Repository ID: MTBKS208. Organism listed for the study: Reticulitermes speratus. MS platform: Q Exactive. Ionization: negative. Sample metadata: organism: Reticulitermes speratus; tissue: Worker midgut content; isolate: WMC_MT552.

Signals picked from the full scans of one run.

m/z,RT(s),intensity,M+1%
440.791,2463,1.4e4,-
500.786,2471,1.8e4,-
796.623,2476,2.2e4,-
316.876,2476,1.8e4,-
533.807,2486,2.0e4,-
822.638,2493,1.5e4,-
307.856,2499,3.9e4,-
488.809,2499,1.9e4,-
427.856,2502,1.9e4,-
236.929,2504,1.9e4,-
437.858,2504,1.5e4,-
500.844,2509,3.1e4,-
510.800,2510,1.4e4,-
536.810,2512,1.4e4,-
408.895,2516,1.5e4,-
446.860,2519,1.5e4,-
432.856,2523,3.8e4,-
420.986,2523,1.7e4,-
488.808,2534,1.6e4,-
506.788,2535,1.5e4,-
788.545,2535,1.4e4,-
563.128,2537,1.4e4,-
521.214,2547,1.4e4,-
568.831,2549,1.4e4,-
346.873,2551,1.5e4,-
335.862,2552,2.8e4,-
472.835,2554,4.1e4,-
498.784,2554,2.9e4,-
488.808,2554,2.5e4,-
358.851,2554,2.1e4,-
310.858,2554,1.9e4,-
556.797,2554,1.7e4,-
274.890,2554,1.6e4,-
282.907,2560,1.4e4,-
624.785,2567,1.4e4,-
564.813,2567,1.4e4,-
488.808,2570,2.4e4,-
487.811,2570,2.1e4,-
404.848,2570,1.8e4,-
500.785,2578,1.7e4,-
336.859,2586,3.9e4,-
498.784,2586,2.0e4,-
443.830,2586,1.8e4,-
358.851,2586,1.8e4,-
442.812,2586,1.7e4,-
375.844,2586,1.6e4,-
310.857,2586,1.5e4,-
488.808,2588,1.6e4,-
335.862,2589,1.7e4,-
374.025,2589,1.5e4,-
698.911,2600,1.6e4,-
354.841,2607,1.6e4,-
321.904,2632,2.1e4,-
768.708,2636,1.6e4,-
307.856,2655,2.7e4,-
553.742,2655,2.1e4,-
335.862,2655,1.6e4,-
537.768,2655,1.5e4,-
409.036,2661,1.7e4,-
307.937,2661,1.4e4,-
338.867,2663,2.3e4,-
296.882,2665,4.0e4,-
369.870,2670,1.6e4,-
307.856,2679,3.5e4,-
498.785,2679,2.9e4,-
488.808,2679,1.6e4,-
375.843,2679,1.5e4,-
416.846,2681,1.6e4,-
428.698,2681,1.5e4,-
660.709,2682,2.7e4,-
348.859,2682,1.4e4,-
555.838,2686,1.6e4,-
270.880,2699,2.0e4,-
380.843,2717,1.6e4,-
320.886,2720,3.6e4,-
307.856,2720,3.2e4,-
336.859,2795,1.8e4,-
778.588,2795,1.7e4,79
751.568,2795,1.4e4,-
407.825,2806,1.6e4,-
279.857,2808,3.2e4,-
350.858,2808,3.0e4,-
340.986,2808,2.2e4,-
353.896,2808,2.2e4,-
482.811,2808,1.9e4,-
373.851,2808,1.6e4,-
450.866,2808,1.5e4,-
317.891,2808,1.5e4,-
501.752,2808,1.5e4,-
467.785,2810,4.1e4,-
558.835,2810,4.1e4,-
232.931,2810,4.0e4,-
555.838,2810,3.9e4,-
440.791,2810,3.1e4,-
241.946,2810,2.8e4,-
331.932,2810,2.8e4,-
508.207,2810,2.8e4,37
451.868,2810,2.6e4,-
467.841,2810,2.5e4,-
305.936,2810,2.4e4,-
524.885,2810,2.2e4,-
658.714,2810,2.2e4,-
407.862,2810,1.7e4,-
501.785,2810,1.5e4,-
479.742,2810,1.5e4,-
621.730,2810,1.4e4,-
568.219,2810,1.4e4,-
233.946,2810,1.4e4,-
508.780,2810,1.4e4,-
465.785,2818,3.9e4,-
483.832,2818,3.9e4,-
236.929,2818,3.8e4,-
252.916,2818,3.7e4,-
424.818,2818,3.6e4,-
368.006,2818,3.4e4,-
515.785,2818,3.3e4,-
229.937,2818,3.0e4,-
504.801,2818,3.0e4,-
253.955,2818,2.9e4,-
306.859,2818,2.8e4,-
303.939,2818,2.8e4,-
237.930,2818,2.7e4,-
351.942,2818,2.6e4,-
253.919,2818,2.5e4,-
325.862,2818,2.3e4,-
307.897,2818,2.3e4,-
429.876,2818,2.2e4,-
231.871,2818,2.1e4,-
350.929,2818,2.1e4,-
494.049,2818,2.1e4,-
448.831,2818,2.1e4,-
309.856,2818,2.1e4,-
227.894,2818,1.9e4,-
342.824,2818,1.8e4,-
417.988,2818,1.8e4,-
371.999,2818,1.8e4,-
369.906,2818,1.8e4,-
316.894,2818,1.7e4,-
543.800,2818,1.7e4,-
792.897,2818,1.7e4,-
333.939,2818,1.7e4,-
251.982,2818,1.7e4,-
316.909,2818,1.5e4,-
367.948,2818,1.5e4,-
510.205,2818,1.5e4,-
363.953,2818,1.4e4,-
454.000,2818,1.4e4,-
324.881,2818,1.4e4,-
311.973,2818,1.4e4,-
289.973,2818,1.4e4,-
503.946,2848,2.1e4,-
335.862,2862,1.5e4,-
482.788,2901,2.7e4,-
340.836,2901,2.7e4,-
335.862,2901,2.6e4,-
488.808,2901,2.6e4,-
349.867,2901,2.4e4,-
274.890,2901,2.1e4,-
375.843,2901,1.8e4,-
358.851,2901,1.6e4,-
424.797,2901,1.4e4,-
385.833,2901,1.4e4,-
416.810,2901,1.4e4,-
348.984,2909,3.9e4,-
488.808,2917,2.4e4,-
340.835,2917,2.1e4,-
338.858,2917,2.1e4,-
334.864,2917,1.7e4,-
343.054,2933,1.4e4,-
472.835,2935,2.1e4,-
404.847,2935,1.9e4,-
488.808,2941,2.5e4,-
332.849,2942,1.4e4,-
469.966,2944,1.4e4,-
487.972,2946,1.8e4,-
350.911,2952,1.9e4,-
375.843,2952,1.7e4,-
488.808,2959,2.4e4,-
349.867,2959,2.3e4,-
386.841,2959,1.5e4,-
411.953,2979,2.7e4,-
335.862,2992,3.4e4,-
375.843,2992,2.7e4,-
358.851,2992,2.5e4,-
504.782,2992,2.0e4,-
326.830,2992,1.8e4,-
334.864,2992,1.7e4,-
586.854,2992,1.6e4,-
340.835,2993,3.3e4,-
482.788,2993,3.2e4,-
488.807,2993,3.2e4,-
349.867,2993,2.9e4,-
404.846,2993,2.6e4,-
350.911,2993,2.4e4,-
274.890,2993,2.0e4,-
386.841,2993,2.0e4,-
305.861,2993,1.9e4,-
521.773,2993,1.8e4,-
502.761,2993,1.6e4,-
310.858,2993,1.5e4,-
582.745,2993,1.5e4,-
537.747,2993,1.5e4,-
499.785,2993,1.4e4,-
452.294,2998,2.2e4,-
482.789,3010,2.7e4,-
297.827,3010,2.3e4,-
340.835,3010,2.0e4,-
350.911,3010,1.9e4,-
404.847,3010,1.8e4,-
326.830,3010,1.5e4,-
434.000,3030,1.4e4,-
334.864,3032,3.4e4,-
375.843,3032,3.0e4,-
386.841,3032,2.9e4,-
488.807,3032,2.8e4,-
404.846,3032,2.7e4,-
504.781,3032,2.7e4,-
582.744,3032,2.6e4,-
305.861,3032,2.5e4,-
358.851,3032,2.4e4,-
385.833,3032,2.3e4,-
532.288,3032,2.2e4,-
340.854,3032,2.2e4,-
297.827,3032,2.1e4,-
428.887,3032,2.1e4,-
455.787,3032,2.0e4,-
502.760,3032,1.8e4,-
494.790,3032,1.8e4,-
382.883,3032,1.8e4,-
523.774,3032,1.7e4,-
395.908,3032,1.6e4,-
586.854,3032,1.5e4,-
652.313,3032,1.5e4,-
399.885,3032,1.4e4,-
496.788,3049,3.3e4,-
340.835,3049,3.0e4,-
488.808,3049,2.6e4,-
499.785,3049,2.5e4,-
305.861,3049,2.3e4,-
350.911,3049,2.3e4,-
326.830,3049,2.2e4,-
404.846,3049,2.1e4,-
453.786,3049,2.0e4,-
386.841,3049,2.0e4,-
340.854,3049,1.8e4,-
443.830,3049,1.7e4,-
399.885,3049,1.6e4,-
484.790,3049,1.4e4,-
326.830,3064,2.2e4,-
453.787,3064,1.4e4,-
496.788,3066,3.8e4,-
350.911,3068,2.4e4,-
300.004,3068,1.4e4,-
386.841,3068,1.4e4,-
568.219,3070,1.4e4,-
399.927,3074,2.3e4,-
468.015,3076,1.6e4,-
343.045,3080,1.4e4,-
350.910,3081,3.4e4,-
586.854,3081,2.3e4,-
511.792,3081,2.1e4,-
434.892,3081,1.7e4,-
420.820,3081,1.5e4,-
615.711,3084,3.2e4,-
499.785,3084,3.2e4,-
488.807,3084,3.2e4,-
324.846,3084,2.9e4,-
453.786,3084,2.9e4,-
582.744,3084,2.8e4,-
297.827,3084,2.8e4,-
274.890,3084,2.7e4,-
484.789,3084,2.7e4,-
340.835,3084,2.7e4,-
494.789,3084,2.6e4,-
305.861,3084,2.5e4,-
404.846,3084,2.5e4,-
326.830,3084,2.4e4,-
537.747,3084,2.4e4,-
504.781,3084,2.2e4,-
386.841,3084,2.2e4,-
385.833,3084,2.0e4,-
395.908,3084,1.8e4,-
502.761,3084,1.4e4,-
486.786,3086,1.8e4,-
401.924,3093,2.1e4,-
453.787,3101,3.0e4,-
494.789,3101,2.5e4,-
504.781,3101,2.2e4,-
350.911,3103,3.9e4,-
334.864,3103,3.8e4,-
326.830,3103,3.1e4,-
340.855,3103,2.5e4,-
310.857,3103,1.6e4,-
404.846,3103,1.5e4,-
502.761,3117,2.4e4,-
358.851,3117,2.0e4,-
443.830,3117,1.8e4,-
427.879,3117,1.6e4,-
459.804,3117,1.4e4,-
490.807,3117,1.4e4,-
326.830,3119,4.2e4,-
428.888,3119,3.7e4,-
455.786,3119,3.7e4,-
334.863,3119,3.7e4,-
305.860,3119,3.5e4,-
586.854,3119,3.4e4,-
504.780,3119,3.1e4,-
375.843,3119,3.1e4,-
404.846,3119,3.1e4,-
521.773,3119,3.1e4,-
324.846,3119,3.1e4,-
537.747,3119,3.0e4,-
494.789,3119,3.0e4,-
424.930,3119,2.7e4,-
382.883,3119,2.6e4,-
470.934,3119,2.5e4,-
340.881,3119,2.4e4,-
385.833,3119,2.2e4,-
469.926,3119,1.9e4,-
544.807,3119,1.8e4,-
554.060,3119,1.7e4,-
457.783,3119,1.7e4,-
328.828,3119,1.6e4,-
399.885,3119,1.5e4,-
263.866,3119,1.4e4,-
357.880,3119,1.4e4,-
521.216,3130,1.5e4,-
350.910,3133,3.9e4,-
470.934,3133,1.9e4,-
428.887,3133,1.6e4,-
334.863,3135,3.0e4,-
484.789,3135,2.2e4,-
404.846,3135,2.2e4,-
308.858,3135,1.8e4,-
386.841,3135,1.4e4,-
443.830,3136,1.6e4,-
472.833,3136,1.5e4,-
495.051,3140,1.7e4,-
295.043,3150,1.5e4,-
486.786,3150,1.4e4,-
433.078,3152,1.8e4,-
453.786,3155,3.4e4,-
386.841,3155,1.6e4,-
427.879,3163,1.4e4,-
617.711,3165,1.4e4,-
377.938,3169,4.1e4,-
404.846,3169,2.1e4,-
463.767,3169,1.8e4,-
490.285,3170,1.5e4,-
487.971,3170,1.4e4,-
500.176,3172,1.8e4,-
453.004,3172,1.7e4,-
653.314,3172,1.4e4,-
470.934,3180,2.0e4,-
574.823,3182,1.4e4,-
553.839,3184,2.6e4,-
340.859,3184,1.7e4,-
351.867,3184,1.5e4,-
434.892,3184,1.4e4,-
300.005,3187,1.8e4,-
430.895,3187,1.4e4,-
382.000,3189,1.6e4,-
556.839,3191,1.5e4,-
357.880,3191,1.4e4,-
457.914,3193,1.4e4,-
395.927,3195,1.4e4,-
340.853,3196,3.2e4,-
340.836,3196,2.3e4,-
475.986,3196,1.5e4,-
395.942,3199,1.9e4,-
471.836,3203,1.4e4,-
476.083,3204,1.4e4,-
397.908,3204,1.4e4,-
344.877,3204,1.4e4,-
744.670,3208,1.9e4,-
339.916,3210,1.5e4,-
441.973,3210,1.4e4,-
642.284,3210,1.4e4,-
343.045,3210,1.4e4,-
488.754,3212,1.7e4,-
537.747,3214,3.9e4,-
521.773,3214,3.8e4,-
382.882,3214,3.6e4,-
486.787,3214,2.4e4,-
426.838,3214,1.7e4,-
351.867,3214,1.6e4,-
451.791,3214,1.6e4,-
328.829,3214,1.4e4,-
520.776,3214,1.4e4,-
506.077,3216,2.0e4,-
468.015,3218,1.9e4,-
662.712,3218,1.6e4,-
539.747,3218,1.5e4,-
479.741,3220,1.7e4,-
572.887,3220,1.5e4,-
659.715,3222,1.7e4,-
353.939,3224,1.5e4,-
341.913,3224,1.4e4,-
368.023,3226,1.5e4,-
453.004,3227,1.7e4,-
